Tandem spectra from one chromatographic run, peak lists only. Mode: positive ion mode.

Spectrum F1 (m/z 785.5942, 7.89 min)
184.073,100
146.982,26
599.500,14
782.565,13
723.492,11
783.572,9
577.520,7
600.503,7
724.496,7
185.076,5
578.523,4
598.491,2
725.501,2
86.097,2

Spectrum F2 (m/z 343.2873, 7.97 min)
184.074,100
264.267,46
124.999,25
265.268,11
86.096,6
264.233,4
185.076,3
98.104,3

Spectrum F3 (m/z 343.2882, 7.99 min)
184.074,100
264.270,50
124.998,14
265.272,11
82.065,4
125.099,3
158.967,3
185.067,3
86.098,2
184.209,2
86.080,2
186.042,2
256.264,2

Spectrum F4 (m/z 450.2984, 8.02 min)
307.264,100
308.266,20
184.074,10
337.204,6
95.086,5
189.001,5
149.136,5
188.074,5
131.090,4
242.935,4
187.001,3

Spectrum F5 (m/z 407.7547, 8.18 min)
184.074,100
264.269,29
185.011,19
163.016,17
189.004,14
125.000,11
225.045,10
185.074,9
191.002,9
181.022,8
262.254,8
86.097,8
176.985,7
223.101,7

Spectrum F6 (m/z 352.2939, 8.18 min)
184.074,100
264.271,46
125.001,18
265.274,10
185.078,7
86.098,5
236.240,4
98.984,4
256.268,3
82.066,2
186.078,1
104.106,1
96.082,1
184.031,1

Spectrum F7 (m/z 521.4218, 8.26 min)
184.074,100
111.045,25
107.083,16
175.149,14
245.222,14
263.233,14
104.105,13
95.084,11
101.059,11
343.263,10
121.104,10
467.390,10
133.094,9
185.136,9

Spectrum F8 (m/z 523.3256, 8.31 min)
523.326,100
184.073,10
521.310,7
467.263,6
468.262,2
104.107,2
184.049,1
465.255,1
393.187,1
125.001,1

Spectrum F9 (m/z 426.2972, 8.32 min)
283.265,100
195.065,31
284.267,25
167.071,11
149.059,10
151.075,8
223.063,8
177.057,7
141.053,7
169.050,5
121.066,5
169.086,4
213.077,3
184.073,3

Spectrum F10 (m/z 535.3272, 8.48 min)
535.327,100
479.262,10
279.164,4
184.076,3
104.107,3
480.282,1
280.158,1
255.172,1
282.282,1
480.250,1
415.236,1
184.047,1
217.113,1
365.172,1

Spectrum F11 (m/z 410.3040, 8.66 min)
283.264,100
284.266,17
184.074,13
343.195,4
285.271,4
163.016,3
189.005,3
264.271,3
125.000,2
86.099,2
265.272,2
191.000,2
142.979,2
153.019,1

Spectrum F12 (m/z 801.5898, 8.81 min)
184.074,100
621.488,38
745.483,20
146.982,19
185.078,7
622.491,7
599.506,6
746.484,5
313.273,3
489.238,2
801.582,2
600.511,2
186.078,2
86.096,1

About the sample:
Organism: Homo sapiens
Mass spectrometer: maXis
Material: plasma
Data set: S aureus infection biomarkers
